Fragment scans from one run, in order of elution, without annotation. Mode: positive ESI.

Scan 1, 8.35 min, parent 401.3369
ion at 109.063, 35; ion at 111.119, 26; ion at 121.101, 23; ion at 137.059, 999; ion at 138.062, 105; ion at 151.075, 29; ion at 163.074, 126; ion at 177.090, 280; ion at 178.092, 35; ion at 191.106, 135; ion at 192.108, 25; ion at 311.285, 32; ion at 398.338, 215; ion at 399.207, 50; ion at 399.305, 533

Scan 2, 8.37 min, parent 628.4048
ion at 89.059, 12; ion at 133.084, 27; ion at 144.075, 22; ion at 166.088, 9; ion at 177.111, 22; ion at 283.261, 56; ion at 337.098, 8; ion at 375.194, 8; ion at 611.415, 8; ion at 613.409, 11; ion at 624.879, 40; ion at 625.028, 9; ion at 625.374, 32; ion at 625.401, 31; ion at 625.898, 13; ion at 626.383, 19; ion at 626.904, 8; ion at 628.404, 999

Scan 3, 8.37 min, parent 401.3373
ion at 109.064, 29; ion at 137.059, 999; ion at 138.063, 96; ion at 163.074, 135; ion at 177.089, 299; ion at 178.093, 29; ion at 191.104, 130; ion at 311.297, 38; ion at 370.312, 38; ion at 398.337, 235; ion at 399.214, 56; ion at 399.306, 442; ion at 399.341, 245

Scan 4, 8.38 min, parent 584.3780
ion at 89.060, 16; ion at 133.086, 28; ion at 144.073, 15; ion at 177.112, 21; ion at 261.130, 14; ion at 267.152, 16; ion at 268.158, 12; ion at 283.261, 54; ion at 303.154, 11; ion at 333.186, 16; ion at 422.812, 11; ion at 565.392, 10; ion at 580.843, 30; ion at 581.376, 43; ion at 581.864, 24; ion at 582.377, 63; ion at 582.689, 21; ion at 584.378, 999

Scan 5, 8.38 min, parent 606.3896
ion at 85.103, 10; ion at 89.060, 29; ion at 133.086, 25; ion at 144.075, 9; ion at 177.110, 16; ion at 221.133, 9; ion at 365.128, 19; ion at 447.281, 10; ion at 563.371, 12; ion at 602.861, 31; ion at 603.308, 11; ion at 603.373, 48; ion at 603.439, 202; ion at 603.863, 16; ion at 604.372, 22; ion at 604.438, 80; ion at 604.877, 15; ion at 606.391, 999

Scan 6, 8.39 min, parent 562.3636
ion at 89.060, 16; ion at 90.977, 13; ion at 95.085, 13; ion at 133.088, 15; ion at 135.118, 17; ion at 144.076, 19; ion at 281.171, 32; ion at 309.201, 17; ion at 337.235, 21; ion at 525.282, 14; ion at 558.832, 17; ion at 559.350, 53; ion at 559.411, 456; ion at 559.846, 25; ion at 560.362, 44; ion at 560.414, 190; ion at 560.856, 15; ion at 562.364, 999

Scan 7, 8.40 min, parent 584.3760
ion at 89.060, 18; ion at 117.090, 9; ion at 133.086, 27; ion at 144.076, 19; ion at 177.114, 16; ion at 267.158, 11; ion at 283.260, 43; ion at 289.157, 10; ion at 377.210, 7; ion at 569.308, 7; ion at 580.844, 19; ion at 581.005, 8; ion at 581.352, 36; ion at 581.855, 22; ion at 582.380, 26; ion at 582.463, 7; ion at 582.873, 17; ion at 584.378, 999

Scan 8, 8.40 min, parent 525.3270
ion at 103.040, 37; ion at 251.053, 47; ion at 523.288, 54; ion at 523.351, 60; ion at 523.761, 34; ion at 525.327, 999

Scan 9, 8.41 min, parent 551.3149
ion at 89.057, 16; ion at 123.079, 18; ion at 133.084, 24; ion at 338.107, 32; ion at 449.247, 73; ion at 451.260, 32; ion at 452.271, 18; ion at 477.242, 106; ion at 478.244, 44; ion at 493.235, 18; ion at 495.252, 44; ion at 518.338, 29; ion at 547.846, 106; ion at 548.348, 128; ion at 548.848, 62; ion at 549.299, 129; ion at 549.355, 70; ion at 551.314, 999

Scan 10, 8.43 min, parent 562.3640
ion at 89.060, 19; ion at 133.086, 18; ion at 144.078, 19; ion at 177.110, 15; ion at 207.133, 11; ion at 221.133, 9; ion at 281.167, 19; ion at 282.178, 8; ion at 311.216, 10; ion at 333.186, 8; ion at 337.235, 20; ion at 558.831, 14; ion at 559.126, 18; ion at 559.410, 365; ion at 560.126, 14; ion at 560.416, 142; ion at 560.826, 8; ion at 562.364, 999

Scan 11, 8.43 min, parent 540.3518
ion at 133.084, 37; ion at 144.075, 15; ion at 177.110, 21; ion at 537.332, 58; ion at 537.411, 29; ion at 537.827, 15; ion at 538.343, 23; ion at 540.353, 999

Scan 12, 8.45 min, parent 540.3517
ion at 89.061, 11; ion at 133.086, 30; ion at 139.114, 13; ion at 144.076, 19; ion at 279.226, 11; ion at 481.245, 11; ion at 525.282, 12; ion at 537.320, 20; ion at 538.339, 17; ion at 540.352, 999

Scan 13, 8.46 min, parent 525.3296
ion at 496.318, 49; ion at 497.320, 38; ion at 522.350, 32; ion at 522.381, 46; ion at 523.277, 43; ion at 523.352, 76; ion at 525.331, 999

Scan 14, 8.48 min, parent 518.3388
ion at 83.086, 22; ion at 109.098, 24; ion at 133.101, 26; ion at 177.113, 26; ion at 313.273, 22; ion at 477.327, 35; ion at 515.271, 30; ion at 515.324, 84; ion at 515.386, 477; ion at 516.340, 214; ion at 516.389, 209; ion at 518.338, 999

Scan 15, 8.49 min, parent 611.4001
ion at 81.070, 17; ion at 95.084, 27; ion at 279.229, 25; ion at 309.276, 130; ion at 310.284, 26; ion at 317.165, 21; ion at 337.101, 17; ion at 561.356, 29; ion at 575.873, 18; ion at 593.386, 18; ion at 597.452, 21; ion at 608.364, 16; ion at 608.412, 23; ion at 608.897, 28; ion at 609.319, 51; ion at 609.406, 135; ion at 609.891, 28; ion at 611.402, 999

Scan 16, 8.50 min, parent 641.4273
ion at 81.031, 8; ion at 89.060, 7; ion at 117.089, 18; ion at 175.134, 10; ion at 305.151, 8; ion at 325.194, 17; ion at 337.101, 20; ion at 389.250, 6; ion at 447.293, 5; ion at 611.901, 9; ion at 621.411, 12; ion at 621.468, 7; ion at 637.434, 6; ion at 638.392, 12; ion at 638.440, 16; ion at 639.436, 36; ion at 639.902, 7; ion at 641.428, 999

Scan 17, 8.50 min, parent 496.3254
ion at 158.961, 68; ion at 226.947, 84; ion at 451.233, 60; ion at 453.248, 88; ion at 493.327, 99; ion at 494.335, 73; ion at 494.561, 290; ion at 496.327, 999

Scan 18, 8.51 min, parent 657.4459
ion at 337.102, 26; ion at 361.228, 18; ion at 653.847, 16; ion at 654.339, 20; ion at 654.426, 34; ion at 654.744, 47; ion at 655.070, 57; ion at 655.345, 170; ion at 655.404, 68; ion at 655.454, 67; ion at 655.749, 19; ion at 655.848, 102; ion at 655.924, 20; ion at 657.447, 999

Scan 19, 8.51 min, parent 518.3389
ion at 119.085, 39; ion at 131.084, 42; ion at 218.054, 38; ion at 233.077, 43; ion at 309.277, 63; ion at 313.274, 40; ion at 515.374, 179; ion at 516.263, 38; ion at 516.343, 999; ion at 518.340, 648

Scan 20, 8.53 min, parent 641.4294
ion at 117.091, 15; ion at 325.194, 12; ion at 337.102, 9; ion at 447.289, 6; ion at 621.439, 6; ion at 638.401, 10; ion at 639.443, 27; ion at 641.429, 999

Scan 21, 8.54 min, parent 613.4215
ion at 123.119, 20; ion at 317.167, 50; ion at 337.227, 19; ion at 365.142, 23; ion at 561.354, 31; ion at 561.854, 41; ion at 597.441, 20; ion at 599.465, 26; ion at 610.409, 55; ion at 610.705, 68; ion at 610.892, 21; ion at 611.051, 101; ion at 611.323, 177; ion at 611.400, 558; ion at 611.729, 31; ion at 611.816, 105; ion at 611.903, 282; ion at 613.424, 999

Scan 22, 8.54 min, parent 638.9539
ion at 117.089, 471; ion at 157.103, 232; ion at 175.132, 473; ion at 233.173, 281; ion at 305.152, 279; ion at 313.199, 234; ion at 325.198, 410; ion at 337.098, 225; ion at 389.251, 318; ion at 447.290, 442; ion at 563.372, 405; ion at 635.412, 632; ion at 635.475, 454; ion at 636.161, 239; ion at 636.416, 340; ion at 636.480, 357; ion at 637.358, 369; ion at 637.436, 999

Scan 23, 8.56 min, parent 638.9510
ion at 117.091, 477; ion at 175.132, 481; ion at 233.173, 221; ion at 325.193, 294; ion at 337.102, 380; ion at 389.249, 340; ion at 447.287, 559; ion at 505.333, 496; ion at 563.369, 372; ion at 619.424, 252; ion at 621.419, 434; ion at 635.404, 308; ion at 635.459, 340; ion at 636.415, 363; ion at 636.466, 279; ion at 637.307, 205; ion at 637.361, 187; ion at 637.435, 999

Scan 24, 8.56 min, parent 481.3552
ion at 478.333, 21; ion at 479.349, 48; ion at 481.354, 999

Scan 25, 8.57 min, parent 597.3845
ion at 87.046, 16; ion at 177.109, 16; ion at 261.123, 17; ion at 561.377, 21; ion at 567.297, 15; ion at 574.386, 67; ion at 574.884, 46; ion at 575.384, 29; ion at 594.405, 39; ion at 594.862, 20; ion at 595.298, 51; ion at 595.393, 57; ion at 597.385, 999

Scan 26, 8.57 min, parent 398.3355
ion at 398.338, 999

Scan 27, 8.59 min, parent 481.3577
ion at 327.224, 45; ion at 437.258, 42; ion at 478.333, 51; ion at 479.345, 131; ion at 481.359, 999

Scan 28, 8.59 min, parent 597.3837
ion at 81.069, 20; ion at 87.044, 39; ion at 261.128, 38; ion at 280.231, 16; ion at 447.290, 15; ion at 558.451, 18; ion at 561.377, 20; ion at 574.383, 83; ion at 574.881, 51; ion at 575.382, 36; ion at 594.413, 52; ion at 595.307, 17; ion at 595.409, 58; ion at 595.866, 18; ion at 597.384, 999

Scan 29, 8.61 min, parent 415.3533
ion at 123.078, 49; ion at 151.074, 999; ion at 152.077, 110; ion at 177.089, 74; ion at 191.104, 223; ion at 205.120, 40; ion at 327.223, 38; ion at 413.260, 25; ion at 413.321, 61; ion at 415.354, 26

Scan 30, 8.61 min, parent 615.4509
ion at 115.074, 41; ion at 317.169, 65; ion at 333.200, 32; ion at 337.095, 31; ion at 365.143, 25; ion at 545.334, 38; ion at 596.377, 24; ion at 599.461, 59; ion at 600.466, 33; ion at 612.321, 61; ion at 612.412, 136; ion at 612.910, 102; ion at 613.430, 626; ion at 613.901, 23; ion at 615.450, 999

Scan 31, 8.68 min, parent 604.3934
ion at 101.059, 29; ion at 261.109, 42; ion at 337.100, 33; ion at 365.132, 90; ion at 481.132, 23; ion at 567.291, 20; ion at 601.316, 29; ion at 601.403, 79; ion at 601.888, 20; ion at 602.396, 27; ion at 602.436, 40; ion at 604.392, 999

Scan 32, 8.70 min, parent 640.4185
ion at 115.075, 29; ion at 305.155, 20; ion at 325.194, 43; ion at 337.098, 52; ion at 338.107, 18; ion at 341.144, 21; ion at 359.212, 16; ion at 590.872, 13; ion at 619.417, 12; ion at 621.431, 24; ion at 622.443, 12; ion at 637.255, 11; ion at 637.434, 187; ion at 637.724, 16; ion at 638.355, 27; ion at 638.432, 79; ion at 638.500, 21; ion at 640.419, 999

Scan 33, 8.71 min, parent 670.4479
ion at 117.090, 14; ion at 175.130, 15; ion at 331.207, 7; ion at 337.096, 6; ion at 365.130, 15; ion at 389.239, 6; ion at 505.322, 7; ion at 563.368, 7; ion at 633.320, 6; ion at 633.406, 6; ion at 667.085, 7; ion at 667.414, 21; ion at 667.498, 20; ion at 668.371, 6; ion at 668.441, 20; ion at 668.493, 16; ion at 668.732, 12; ion at 670.448, 999

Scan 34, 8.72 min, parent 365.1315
ion at 90.976, 206; ion at 158.963, 78; ion at 243.093, 53; ion at 300.886, 70; ion at 365.131, 999

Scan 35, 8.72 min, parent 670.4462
ion at 117.091, 11; ion at 175.132, 9; ion at 389.241, 7; ion at 447.290, 8; ion at 505.320, 8; ion at 621.411, 9; ion at 637.443, 6; ion at 667.084, 8; ion at 667.395, 8; ion at 667.440, 14; ion at 667.502, 14; ion at 668.432, 9; ion at 668.512, 14; ion at 668.738, 10; ion at 670.448, 999

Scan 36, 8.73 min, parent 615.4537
ion at 133.083, 20; ion at 301.150, 30; ion at 317.172, 32; ion at 335.218, 20; ion at 337.232, 50; ion at 338.233, 23; ion at 365.143, 25; ion at 599.465, 20; ion at 611.820, 20; ion at 612.042, 20; ion at 612.411, 190; ion at 612.824, 22; ion at 612.909, 112; ion at 613.320, 43; ion at 613.432, 205; ion at 613.823, 19; ion at 615.450, 999

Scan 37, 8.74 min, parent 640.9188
ion at 305.153, 64; ion at 325.195, 135; ion at 337.101, 109; ion at 359.213, 96; ion at 590.378, 59; ion at 611.312, 57; ion at 615.369, 48; ion at 619.435, 44; ion at 621.411, 48; ion at 621.442, 59; ion at 637.435, 405; ion at 637.731, 66; ion at 637.906, 56; ion at 638.063, 77; ion at 638.433, 232; ion at 638.503, 69; ion at 639.417, 455; ion at 640.922, 999

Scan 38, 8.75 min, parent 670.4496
ion at 117.090, 11; ion at 175.132, 7; ion at 233.173, 5; ion at 389.248, 8; ion at 447.286, 6; ion at 505.333, 6; ion at 563.367, 5; ion at 667.440, 10; ion at 667.503, 7; ion at 668.463, 5; ion at 670.450, 999

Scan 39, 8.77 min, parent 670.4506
ion at 117.090, 10; ion at 175.133, 6; ion at 233.174, 5; ion at 389.250, 7; ion at 447.287, 7; ion at 505.328, 8; ion at 670.451, 999

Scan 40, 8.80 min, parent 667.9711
ion at 117.090, 999; ion at 157.105, 287; ion at 175.132, 846; ion at 233.173, 325; ion at 313.196, 370; ion at 389.250, 963; ion at 407.199, 310; ion at 447.287, 799; ion at 448.292, 252; ion at 505.329, 602; ion at 563.366, 507; ion at 621.412, 562; ion at 664.451, 474; ion at 664.748, 280; ion at 665.386, 337; ion at 665.452, 426; ion at 666.466, 361

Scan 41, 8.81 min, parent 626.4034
ion at 226.950, 22; ion at 540.942, 21; ion at 541.005, 76; ion at 542.002, 23; ion at 603.401, 72; ion at 603.911, 31; ion at 604.410, 28; ion at 622.019, 31; ion at 623.026, 999; ion at 623.381, 66; ion at 623.466, 25; ion at 623.913, 36; ion at 624.026, 203; ion at 624.370, 26; ion at 624.426, 28; ion at 624.727, 57; ion at 624.879, 27; ion at 626.408, 977

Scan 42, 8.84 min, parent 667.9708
ion at 115.075, 355; ion at 117.091, 999; ion at 175.131, 570; ion at 313.195, 286; ion at 331.201, 340; ion at 365.130, 351; ion at 371.237, 288; ion at 389.247, 789; ion at 447.283, 577; ion at 505.327, 704; ion at 506.336, 371; ion at 524.505, 302; ion at 563.368, 697; ion at 621.409, 471; ion at 664.429, 666; ion at 664.745, 384; ion at 665.436, 574; ion at 666.461, 485

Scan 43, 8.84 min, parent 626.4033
ion at 216.921, 26; ion at 226.947, 22; ion at 414.969, 25; ion at 476.986, 28; ion at 477.978, 37; ion at 478.987, 50; ion at 479.985, 21; ion at 541.001, 107; ion at 541.998, 24; ion at 603.404, 20; ion at 622.030, 47; ion at 622.915, 21; ion at 623.025, 999; ion at 623.386, 78; ion at 624.026, 283; ion at 624.346, 43; ion at 624.714, 75; ion at 626.404, 461

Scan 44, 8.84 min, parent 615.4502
ion at 87.048, 27; ion at 261.128, 43; ion at 337.105, 37; ion at 337.232, 133; ion at 338.184, 23; ion at 338.237, 34; ion at 339.247, 28; ion at 593.367, 26; ion at 593.707, 25; ion at 599.456, 53; ion at 600.459, 28; ion at 612.321, 48; ion at 612.420, 91; ion at 612.896, 32; ion at 613.331, 55; ion at 613.443, 213; ion at 613.888, 24; ion at 615.451, 999

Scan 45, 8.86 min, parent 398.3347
ion at 397.324, 134; ion at 398.336, 999

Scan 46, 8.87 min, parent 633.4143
ion at 101.058, 29; ion at 158.962, 53; ion at 226.949, 104; ion at 331.102, 58; ion at 333.112, 64; ion at 343.103, 28; ion at 345.112, 30; ion at 630.059, 33; ion at 630.394, 70; ion at 630.446, 50; ion at 630.490, 31; ion at 631.420, 207; ion at 631.909, 90; ion at 633.414, 999

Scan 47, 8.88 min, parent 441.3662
ion at 95.084, 40; ion at 109.100, 34; ion at 121.099, 41; ion at 123.117, 42; ion at 135.116, 61; ion at 137.132, 45; ion at 149.095, 45; ion at 149.131, 39; ion at 189.161, 51; ion at 191.177, 73; ion at 233.186, 49; ion at 235.165, 77; ion at 287.233, 73; ion at 288.236, 35; ion at 423.353, 50; ion at 438.341, 73; ion at 439.338, 47; ion at 441.366, 999

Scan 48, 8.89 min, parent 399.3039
ion at 398.251, 30; ion at 398.335, 999; ion at 399.303, 533

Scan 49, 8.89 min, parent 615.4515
ion at 261.129, 85; ion at 262.126, 25; ion at 318.175, 29; ion at 333.192, 28; ion at 335.217, 30; ion at 337.231, 90; ion at 338.242, 24; ion at 361.229, 31; ion at 365.139, 34; ion at 593.358, 30; ion at 599.461, 66; ion at 611.820, 32; ion at 612.325, 66; ion at 612.396, 55; ion at 612.909, 45; ion at 613.334, 76; ion at 613.440, 222; ion at 615.451, 999

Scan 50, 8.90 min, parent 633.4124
ion at 90.977, 27; ion at 101.060, 62; ion at 158.960, 53; ion at 226.949, 145; ion at 331.098, 65; ion at 333.114, 136; ion at 591.394, 31; ion at 630.384, 25; ion at 630.470, 58; ion at 630.912, 37; ion at 631.420, 198; ion at 631.908, 106; ion at 633.412, 999

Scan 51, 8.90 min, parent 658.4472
ion at 99.077, 44; ion at 115.075, 92; ion at 117.090, 48; ion at 387.233, 51; ion at 389.252, 39; ion at 445.276, 40; ion at 447.286, 41; ion at 637.388, 55; ion at 637.726, 44; ion at 655.344, 490; ion at 655.425, 999; ion at 655.846, 342; ion at 655.928, 657; ion at 656.350, 130; ion at 656.429, 377; ion at 656.733, 65; ion at 656.858, 68; ion at 656.925, 186

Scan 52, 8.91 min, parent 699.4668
ion at 158.963, 14; ion at 175.129, 11; ion at 226.949, 20; ion at 311.289, 20; ion at 349.181, 12; ion at 389.241, 10; ion at 447.286, 16; ion at 459.316, 15; ion at 460.314, 11; ion at 669.444, 19; ion at 670.444, 12; ion at 696.076, 12; ion at 696.457, 20; ion at 696.527, 10; ion at 697.350, 22; ion at 697.453, 30; ion at 697.947, 16; ion at 699.468, 999

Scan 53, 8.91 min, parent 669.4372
ion at 115.075, 33; ion at 185.115, 13; ion at 365.130, 31; ion at 525.502, 14; ion at 563.369, 18; ion at 619.893, 16; ion at 633.329, 40; ion at 633.408, 25; ion at 633.846, 15; ion at 666.062, 22; ion at 666.415, 27; ion at 666.737, 47; ion at 667.076, 56; ion at 667.410, 70; ion at 667.494, 56; ion at 667.742, 25; ion at 669.441, 999

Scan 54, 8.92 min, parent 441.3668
ion at 109.100, 26; ion at 133.094, 32; ion at 135.081, 26; ion at 135.117, 26; ion at 136.119, 25; ion at 137.128, 55; ion at 149.094, 30; ion at 177.164, 40; ion at 179.065, 24; ion at 189.158, 24; ion at 217.158, 26; ion at 233.185, 60; ion at 235.166, 41; ion at 287.233, 92; ion at 288.237, 29; ion at 423.356, 38; ion at 438.342, 49; ion at 441.367, 999

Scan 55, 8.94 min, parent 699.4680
ion at 117.091, 11; ion at 175.132, 9; ion at 186.120, 6; ion at 226.949, 8; ion at 233.173, 7; ion at 389.246, 10; ion at 447.287, 14; ion at 505.330, 10; ion at 563.372, 5; ion at 696.435, 7; ion at 697.349, 6; ion at 697.460, 13; ion at 697.954, 8; ion at 699.469, 999

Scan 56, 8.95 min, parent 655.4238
ion at 157.119, 13; ion at 311.292, 21; ion at 333.122, 14; ion at 337.100, 225; ion at 338.104, 287; ion at 339.103, 45; ion at 632.424, 64; ion at 632.920, 49; ion at 633.440, 13; ion at 652.061, 30; ion at 652.402, 77; ion at 652.738, 14; ion at 653.064, 15; ion at 653.328, 35; ion at 653.431, 53; ion at 653.734, 14; ion at 653.919, 50; ion at 655.424, 999

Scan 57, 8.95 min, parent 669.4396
ion at 81.072, 67; ion at 143.106, 46; ion at 325.192, 45; ion at 337.098, 57; ion at 353.092, 53; ion at 447.301, 42; ion at 633.321, 69; ion at 649.472, 42; ion at 665.945, 52; ion at 666.410, 140; ion at 666.490, 83; ion at 666.733, 196; ion at 666.918, 56; ion at 667.064, 172; ion at 667.386, 110; ion at 667.450, 181; ion at 667.506, 109; ion at 669.441, 999

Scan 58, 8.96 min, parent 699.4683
ion at 117.090, 8; ion at 175.131, 8; ion at 389.247, 9; ion at 447.288, 11; ion at 505.329, 11; ion at 563.369, 7; ion at 621.413, 7; ion at 679.451, 5; ion at 697.477, 6; ion at 699.468, 999

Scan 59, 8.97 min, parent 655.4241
ion at 87.046, 14; ion at 311.291, 32; ion at 337.099, 212; ion at 338.103, 278; ion at 339.107, 40; ion at 525.466, 22; ion at 619.411, 19; ion at 621.423, 14; ion at 632.421, 55; ion at 632.925, 46; ion at 633.420, 19; ion at 633.931, 16; ion at 652.066, 32; ion at 652.412, 30; ion at 652.731, 36; ion at 653.329, 30; ion at 653.429, 53; ion at 655.425, 999

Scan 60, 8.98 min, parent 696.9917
ion at 117.090, 639; ion at 157.103, 464; ion at 175.131, 571; ion at 186.122, 359; ion at 233.174, 274; ion at 313.194, 451; ion at 331.209, 390; ion at 371.233, 292; ion at 389.246, 771; ion at 447.287, 787; ion at 448.288, 260; ion at 505.330, 999; ion at 563.369, 723; ion at 621.413, 351; ion at 679.456, 374; ion at 693.450, 652; ion at 694.465, 273; ion at 695.458, 541

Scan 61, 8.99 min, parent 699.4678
ion at 117.090, 10; ion at 175.130, 8; ion at 233.172, 5; ion at 389.245, 8; ion at 447.284, 11; ion at 505.326, 9; ion at 563.367, 8; ion at 621.408, 6; ion at 699.468, 999

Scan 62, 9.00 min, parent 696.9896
ion at 117.089, 899; ion at 157.103, 306; ion at 175.130, 635; ion at 186.123, 271; ion at 233.172, 458; ion at 313.196, 309; ion at 331.202, 327; ion at 389.246, 814; ion at 447.287, 850; ion at 505.325, 999; ion at 563.371, 790; ion at 621.408, 603; ion at 622.409, 306; ion at 679.452, 439; ion at 693.454, 481; ion at 693.524, 277; ion at 694.454, 572; ion at 695.470, 410

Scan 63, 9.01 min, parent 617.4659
ion at 335.213, 77; ion at 337.231, 155; ion at 339.244, 50; ion at 393.964, 74; ion at 413.970, 76; ion at 415.965, 62; ion at 455.977, 68; ion at 457.973, 44; ion at 475.985, 97; ion at 477.983, 175; ion at 539.994, 428; ion at 558.009, 139; ion at 614.440, 45; ion at 614.710, 67; ion at 615.051, 78; ion at 615.443, 591; ion at 615.726, 50; ion at 617.466, 999

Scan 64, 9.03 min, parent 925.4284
ion at 197.077, 27; ion at 219.059, 22; ion at 267.117, 31; ion at 307.111, 21; ion at 311.133, 16; ion at 377.149, 10; ion at 465.202, 51; ion at 483.212, 58; ion at 484.224, 12; ion at 611.277, 12; ion at 699.203, 9; ion at 837.378, 24; ion at 921.627, 10; ion at 921.993, 18; ion at 922.583, 14; ion at 922.998, 11; ion at 923.566, 14; ion at 925.426, 999

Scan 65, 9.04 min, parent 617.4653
ion at 337.230, 192; ion at 339.245, 59; ion at 351.954, 71; ion at 393.965, 138; ion at 413.969, 94; ion at 415.963, 117; ion at 455.982, 84; ion at 475.984, 111; ion at 477.979, 164; ion at 539.996, 593; ion at 558.006, 251; ion at 614.338, 48; ion at 614.447, 85; ion at 614.713, 162; ion at 615.047, 149; ion at 615.447, 607; ion at 615.734, 88; ion at 617.466, 999

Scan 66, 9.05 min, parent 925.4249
ion at 197.077, 36; ion at 219.059, 21; ion at 267.117, 30; ion at 307.109, 17; ion at 311.130, 12; ion at 377.152, 10; ion at 465.202, 29; ion at 483.216, 49; ion at 484.217, 20; ion at 611.276, 9; ion at 699.208, 8; ion at 837.370, 22; ion at 838.381, 17; ion at 922.000, 30; ion at 922.562, 10; ion at 923.095, 9; ion at 923.584, 10; ion at 925.427, 999

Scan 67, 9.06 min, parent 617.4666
ion at 331.949, 106; ion at 337.231, 268; ion at 349.962, 77; ion at 351.955, 84; ion at 393.964, 145; ion at 413.971, 88; ion at 415.963, 110; ion at 455.982, 113; ion at 475.984, 188; ion at 477.982, 296; ion at 539.999, 730; ion at 558.009, 236; ion at 614.711, 110; ion at 615.046, 157; ion at 615.396, 166; ion at 615.451, 450; ion at 615.733, 75; ion at 617.465, 999

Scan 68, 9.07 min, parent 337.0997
ion at 298.304, 77; ion at 335.177, 107; ion at 337.100, 999

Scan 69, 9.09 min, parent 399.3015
ion at 129.987, 77; ion at 399.303, 999

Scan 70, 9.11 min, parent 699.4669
ion at 115.074, 10; ion at 226.946, 20; ion at 333.111, 15; ion at 345.111, 13; ion at 355.098, 13; ion at 389.245, 15; ion at 445.270, 11; ion at 447.284, 11; ion at 505.322, 11; ion at 621.405, 9; ion at 655.241, 36; ion at 662.430, 12; ion at 696.438, 15; ion at 696.487, 18; ion at 697.347, 20; ion at 697.483, 37; ion at 697.953, 21; ion at 699.465, 999

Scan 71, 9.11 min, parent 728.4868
ion at 117.091, 10; ion at 186.123, 12; ion at 390.253, 6; ion at 447.284, 10; ion at 505.333, 13; ion at 563.365, 11; ion at 621.406, 6; ion at 661.424, 11; ion at 698.455, 16; ion at 698.969, 7; ion at 724.457, 7; ion at 724.834, 6; ion at 724.961, 66; ion at 725.462, 42; ion at 725.962, 20; ion at 726.471, 17; ion at 726.964, 8; ion at 728.488, 999

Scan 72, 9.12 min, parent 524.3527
ion at 184.884, 63; ion at 322.864, 88; ion at 453.255, 49; ion at 521.240, 48; ion at 522.587, 68; ion at 524.355, 999

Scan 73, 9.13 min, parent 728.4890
ion at 99.080, 6; ion at 117.089, 11; ion at 157.101, 9; ion at 175.131, 7; ion at 233.170, 9; ion at 389.244, 9; ion at 447.288, 9; ion at 505.324, 6; ion at 506.336, 6; ion at 563.373, 6; ion at 621.412, 6; ion at 661.432, 10; ion at 724.959, 27; ion at 725.461, 26; ion at 725.958, 13; ion at 726.457, 7; ion at 726.956, 6; ion at 728.489, 999

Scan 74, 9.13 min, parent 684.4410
ion at 117.094, 10; ion at 338.105, 11; ion at 365.125, 13; ion at 366.135, 18; ion at 367.134, 13; ion at 563.366, 14; ion at 621.417, 13; ion at 661.443, 43; ion at 661.934, 28; ion at 662.439, 15; ion at 679.448, 13; ion at 680.936, 48; ion at 681.371, 11; ion at 681.434, 62; ion at 681.934, 13; ion at 682.454, 11; ion at 682.517, 12; ion at 684.443, 999

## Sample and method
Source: Homo sapiens
Acquired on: impact
Method: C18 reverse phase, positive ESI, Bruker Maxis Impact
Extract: methanol-water (1:1)
Material: feces
Clinical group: healthy
Project: SEED Grants - - Fecal
Tags: GNPS, SEED Grants, Metabolomics, Fecal
MassIVE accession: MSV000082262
